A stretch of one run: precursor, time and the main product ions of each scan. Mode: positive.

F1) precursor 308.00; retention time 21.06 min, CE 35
[174.73,4]
[201.98,14]
[208.06,5]
[209.01,6]
[243.93,56]
[244.92,11]
[265.85,43]
[273.04,2]
[279.87,100]
[280.83,5]
[289.94,13]
[291.02,4]
[307.92,93]

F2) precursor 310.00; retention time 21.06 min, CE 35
[113.83,5]
[176.64,3]
[201.86,5]
[203.91,10]
[208.98,3]
[243.93,18]
[245.81,40]
[247.02,3]
[250.13,3]
[267.89,45]
[281.87,100]
[291.48,2]
[292.21,8]
[309.93,88]

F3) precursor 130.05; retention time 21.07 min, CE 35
[83.81,35]
[101.95,1]
[111.84,1]
[129.83,100]

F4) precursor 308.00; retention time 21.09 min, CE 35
[174.96,6]
[201.83,15]
[208.02,6]
[209.01,6]
[243.94,57]
[244.84,11]
[265.91,40]
[279.94,100]
[290.06,8]
[290.98,4]
[307.94,86]

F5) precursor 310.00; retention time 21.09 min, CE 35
[113.80,3]
[176.86,3]
[201.85,4]
[203.85,14]
[208.11,5]
[243.96,17]
[245.36,2]
[245.97,33]
[247.08,6]
[250.20,2]
[267.91,43]
[282.00,100]
[292.02,8]
[309.92,88]

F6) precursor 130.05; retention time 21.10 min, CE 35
[83.82,36]
[101.87,1]
[112.04,1]
[129.89,100]

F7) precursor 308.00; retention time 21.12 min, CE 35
[174.93,4]
[179.91,3]
[201.84,18]
[207.99,5]
[209.00,4]
[243.92,59]
[244.96,9]
[265.81,44]
[272.98,2]
[279.84,100]
[290.07,10]
[291.00,3]
[307.94,83]

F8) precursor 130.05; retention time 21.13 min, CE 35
[83.80,34]
[102.00,1]
[111.93,1]
[129.82,100]

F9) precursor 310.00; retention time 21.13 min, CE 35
[113.95,4]
[176.78,3]
[201.94,3]
[203.90,9]
[207.99,3]
[209.01,5]
[244.03,15]
[245.18,4]
[245.96,35]
[247.04,5]
[267.95,37]
[281.91,100]
[292.12,8]
[309.91,78]

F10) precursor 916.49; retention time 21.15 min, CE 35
[394.34,5]
[412.35,7]
[430.29,5]
[574.32,3]
[592.35,3]
[880.42,11]
[898.40,100]
[899.44,8]

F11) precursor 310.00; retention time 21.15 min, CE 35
[113.97,4]
[176.92,2]
[201.89,5]
[203.94,8]
[208.96,3]
[243.89,18]
[245.40,8]
[246.01,26]
[247.04,4]
[265.09,3]
[267.82,41]
[281.88,100]
[292.00,8]
[309.92,80]

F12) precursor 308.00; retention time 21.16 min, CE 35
[180.06,3]
[201.92,14]
[208.06,6]
[208.97,6]
[243.94,57]
[244.99,10]
[265.80,47]
[279.83,100]
[290.15,9]
[291.10,2]
[298.99,2]
[307.92,91]

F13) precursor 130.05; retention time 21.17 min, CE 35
[83.84,33]
[101.89,1]
[111.98,1]
[129.87,100]

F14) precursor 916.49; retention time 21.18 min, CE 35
[394.33,4]
[412.29,8]
[430.38,4]
[574.38,3]
[592.42,2]
[880.38,10]
[898.43,100]
[899.57,8]

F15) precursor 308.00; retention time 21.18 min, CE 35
[174.71,4]
[201.89,15]
[208.04,4]
[209.04,4]
[243.89,58]
[245.01,9]
[265.91,46]
[266.93,2]
[272.87,2]
[279.89,100]
[280.87,3]
[289.95,9]
[290.97,3]
[307.93,92]

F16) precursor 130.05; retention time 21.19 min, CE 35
[83.80,35]
[101.78,1]
[111.90,1]
[129.84,100]

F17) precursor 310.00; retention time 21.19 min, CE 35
[113.92,3]
[176.95,2]
[202.01,5]
[203.90,9]
[207.97,2]
[208.98,3]
[243.99,17]
[245.91,36]
[246.91,5]
[264.97,2]
[267.93,44]
[281.94,100]
[291.93,6]
[309.95,83]

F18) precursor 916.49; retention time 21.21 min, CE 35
[394.22,4]
[412.32,7]
[430.24,4]
[574.28,3]
[592.43,3]
[880.37,10]
[898.44,100]
[899.52,8]

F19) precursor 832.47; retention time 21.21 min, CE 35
[814.25,100]

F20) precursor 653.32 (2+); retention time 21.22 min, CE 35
[412.32,5]
[413.27,6]
[430.28,3]
[431.26,3]
[472.24,4]
[473.30,4]
[490.30,3]
[491.43,3]
[592.37,57]
[593.37,100]
[635.26,2]
[832.15,5]

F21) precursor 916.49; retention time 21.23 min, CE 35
[394.32,6]
[395.31,3]
[412.35,10]
[413.36,5]
[430.34,5]
[431.33,3]
[574.39,4]
[575.34,2]
[592.37,4]
[593.50,2]
[880.44,11]
[881.53,11]
[898.54,99]
[899.37,100]

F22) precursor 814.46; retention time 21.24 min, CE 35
[574.31,7]
[592.42,4]
[634.47,5]
[652.36,3]
[754.32,100]

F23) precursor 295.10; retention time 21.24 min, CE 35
[96.82,7]
[114.84,36]
[126.95,10]
[133.03,4]
[144.84,15]
[162.86,27]
[216.92,5]
[222.87,7]
[239.37,5]
[240.02,4]
[240.67,51]
[258.28,14]
[258.92,100]
[276.92,16]

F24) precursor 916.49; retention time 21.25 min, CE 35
[394.23,4]
[412.30,8]
[430.25,5]
[574.35,3]
[592.36,3]
[754.35,3]
[880.39,12]
[898.43,100]
[899.50,7]

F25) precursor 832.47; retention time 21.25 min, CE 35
[814.28,100]

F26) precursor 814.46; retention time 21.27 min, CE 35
[574.39,7]
[592.46,4]
[634.30,5]
[652.36,3]
[754.35,100]

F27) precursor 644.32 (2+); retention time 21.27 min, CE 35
[294.93,11]
[324.49,7]
[440.72,3]
[468.18,3]
[472.40,3]
[488.25,3]
[554.18,4]
[592.33,14]
[599.18,5]
[626.31,22]
[627.29,9]
[657.62,5]
[813.81,7]
[814.48,100]

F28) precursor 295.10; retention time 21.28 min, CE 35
[96.89,9]
[114.94,37]
[126.89,10]
[132.87,6]
[144.88,14]
[162.98,23]
[216.92,5]
[222.95,8]
[239.84,6]
[240.86,46]
[258.76,100]
[276.96,11]

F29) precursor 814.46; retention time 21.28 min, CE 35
[575.52,6]
[593.36,4]
[635.44,5]
[653.53,3]
[754.76,18]
[755.39,100]

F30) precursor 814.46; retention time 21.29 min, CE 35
[574.33,7]
[592.46,5]
[634.31,6]
[652.37,3]
[754.37,100]

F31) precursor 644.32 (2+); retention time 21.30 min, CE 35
[211.71,4]
[294.87,8]
[325.03,5]
[433.31,3]
[457.00,8]
[472.48,3]
[487.88,2]
[554.11,5]
[592.18,17]
[626.28,16]
[814.41,100]
[871.95,2]

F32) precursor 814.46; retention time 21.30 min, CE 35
[574.53,2]
[575.37,6]
[593.49,4]
[635.29,6]
[653.44,3]
[754.83,20]
[755.45,100]

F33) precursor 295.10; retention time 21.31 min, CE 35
[96.87,8]
[114.85,37]
[126.98,11]
[132.92,6]
[144.98,13]
[162.98,24]
[216.86,4]
[222.95,9]
[240.61,51]
[258.78,100]
[276.96,7]

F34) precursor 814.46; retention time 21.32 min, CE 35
[574.37,7]
[592.36,4]
[634.26,5]
[652.33,3]
[754.40,100]

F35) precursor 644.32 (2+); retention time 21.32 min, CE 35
[248.08,3]
[294.97,19]
[433.24,4]
[456.94,6]
[478.20,8]
[479.28,3]
[487.91,3]
[585.31,3]
[592.14,16]
[625.20,8]
[626.30,23]
[634.31,4]
[814.42,100]
[921.60,4]

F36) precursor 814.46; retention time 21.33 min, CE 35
[575.37,5]
[593.44,3]
[635.34,4]
[653.46,2]
[755.30,100]

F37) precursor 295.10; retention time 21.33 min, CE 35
[96.94,8]
[114.88,36]
[126.94,11]
[132.87,6]
[145.01,13]
[162.88,24]
[216.88,4]
[223.07,7]
[240.66,52]
[258.78,100]
[276.92,8]

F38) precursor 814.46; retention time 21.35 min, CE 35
[574.39,7]
[592.44,5]
[634.37,5]
[652.41,3]
[754.37,100]

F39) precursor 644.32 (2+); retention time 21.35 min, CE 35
[294.93,13]
[303.88,4]
[324.89,5]
[330.21,2]
[457.00,3]
[473.43,2]
[545.85,4]
[592.51,16]
[599.27,4]
[625.06,9]
[626.26,16]
[626.87,6]
[814.24,100]
[853.73,4]

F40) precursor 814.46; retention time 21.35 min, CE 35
[575.38,5]
[593.42,4]
[635.38,4]
[653.46,3]
[755.30,100]

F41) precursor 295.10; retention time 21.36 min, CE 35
[96.95,9]
[114.86,43]
[126.88,13]
[132.82,7]
[144.91,16]
[162.86,29]
[217.07,3]
[222.92,10]
[239.58,4]
[240.69,62]
[258.16,15]
[258.86,100]
[276.96,10]

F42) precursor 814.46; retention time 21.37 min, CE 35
[574.44,7]
[592.39,5]
[634.36,5]
[652.42,3]
[754.41,100]

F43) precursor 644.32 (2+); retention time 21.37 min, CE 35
[294.99,4]
[304.19,4]
[324.92,6]
[464.16,5]
[477.97,5]
[479.45,5]
[482.45,6]
[592.36,12]
[623.03,4]
[626.18,15]
[627.27,4]
[652.84,4]
[749.86,8]
[814.39,100]

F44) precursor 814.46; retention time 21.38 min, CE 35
[575.45,6]
[593.40,3]
[635.39,4]
[653.43,2]
[755.27,100]

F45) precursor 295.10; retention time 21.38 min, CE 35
[96.86,8]
[114.83,36]
[126.90,10]
[132.95,6]
[144.88,12]
[162.99,24]
[216.84,4]
[222.93,9]
[239.42,5]
[240.67,48]
[258.81,100]
[276.86,9]

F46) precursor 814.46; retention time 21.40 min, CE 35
[574.34,7]
[592.48,4]
[634.37,5]
[652.30,3]
[754.39,100]

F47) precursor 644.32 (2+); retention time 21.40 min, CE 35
[295.06,9]
[304.02,7]
[324.91,9]
[433.18,6]
[478.13,11]
[478.98,11]
[482.25,6]
[587.28,12]
[592.42,36]
[625.13,8]
[626.19,35]
[626.87,15]
[813.76,12]
[814.48,100]

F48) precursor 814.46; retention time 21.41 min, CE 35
[575.44,7]
[593.41,5]
[635.33,5]
[653.36,3]
[754.80,22]
[755.45,100]
[797.35,2]

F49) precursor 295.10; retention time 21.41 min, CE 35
[96.84,10]
[114.85,44]
[126.92,12]
[132.87,7]
[144.87,15]
[163.00,27]
[216.88,6]
[222.88,9]
[240.01,15]
[240.80,47]
[258.23,18]
[258.90,100]
[276.88,11]

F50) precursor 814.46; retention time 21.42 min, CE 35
[574.33,7]
[592.35,5]
[634.34,5]
[652.33,3]
[754.33,100]

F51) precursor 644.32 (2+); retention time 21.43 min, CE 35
[294.83,10]
[456.58,4]
[479.19,3]
[482.22,3]
[564.70,3]
[590.94,3]
[592.36,16]
[623.68,3]
[625.23,7]
[626.34,7]
[627.30,3]
[714.52,3]
[796.53,3]
[814.34,100]

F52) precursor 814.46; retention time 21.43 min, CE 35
[574.57,3]
[575.39,5]
[593.44,4]
[634.83,2]
[635.44,4]
[653.36,3]
[754.83,20]
[755.43,100]

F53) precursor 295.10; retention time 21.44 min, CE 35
[96.80,8]
[114.83,35]
[126.86,10]
[132.86,5]
[144.86,14]
[162.98,22]
[216.82,4]
[222.94,7]
[239.55,4]
[240.74,48]
[258.81,100]
[276.83,14]

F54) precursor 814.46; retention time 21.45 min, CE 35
[574.31,8]
[592.39,5]
[634.28,5]
[652.41,4]
[754.34,100]

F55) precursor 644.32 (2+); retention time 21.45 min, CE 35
[295.14,6]
[304.00,4]
[324.92,6]
[412.44,3]
[431.34,3]
[433.35,4]
[478.33,5]
[483.45,4]
[592.45,9]
[625.42,17]
[626.30,19]
[627.32,4]
[707.62,4]
[814.36,100]

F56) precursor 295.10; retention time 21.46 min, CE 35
[96.90,8]
[114.84,32]
[126.91,10]
[132.84,6]
[144.93,12]
[162.88,20]
[216.87,4]
[222.88,8]
[239.49,6]
[240.67,51]
[258.88,100]
[276.94,12]

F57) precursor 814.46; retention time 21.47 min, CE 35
[575.43,6]
[593.41,4]
[635.40,5]
[653.28,3]
[754.75,19]
[755.37,100]

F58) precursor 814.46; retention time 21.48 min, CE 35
[574.34,6]
[592.38,4]
[634.38,5]
[652.37,3]
[754.35,100]

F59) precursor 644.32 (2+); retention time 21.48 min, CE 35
[294.80,13]
[324.76,3]
[456.78,3]
[482.10,5]
[486.53,3]
[508.48,3]
[569.47,3]
[590.94,3]
[592.42,17]
[625.23,4]
[626.26,20]
[627.34,3]
[634.58,5]
[814.44,100]

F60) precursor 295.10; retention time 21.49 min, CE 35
[96.92,6]
[114.79,36]
[122.90,2]
[126.89,11]
[133.01,5]
[144.86,13]
[162.88,25]
[216.90,5]
[222.87,8]
[239.65,8]
[240.72,48]
[258.79,100]
[276.97,18]

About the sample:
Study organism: Solanum lycopersicum
Acquired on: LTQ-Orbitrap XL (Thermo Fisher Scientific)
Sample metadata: organism: Solanum lycopersicum; tissue: fruit; dev stage: stage 3 fruit; isolate: KTP001
Dataset: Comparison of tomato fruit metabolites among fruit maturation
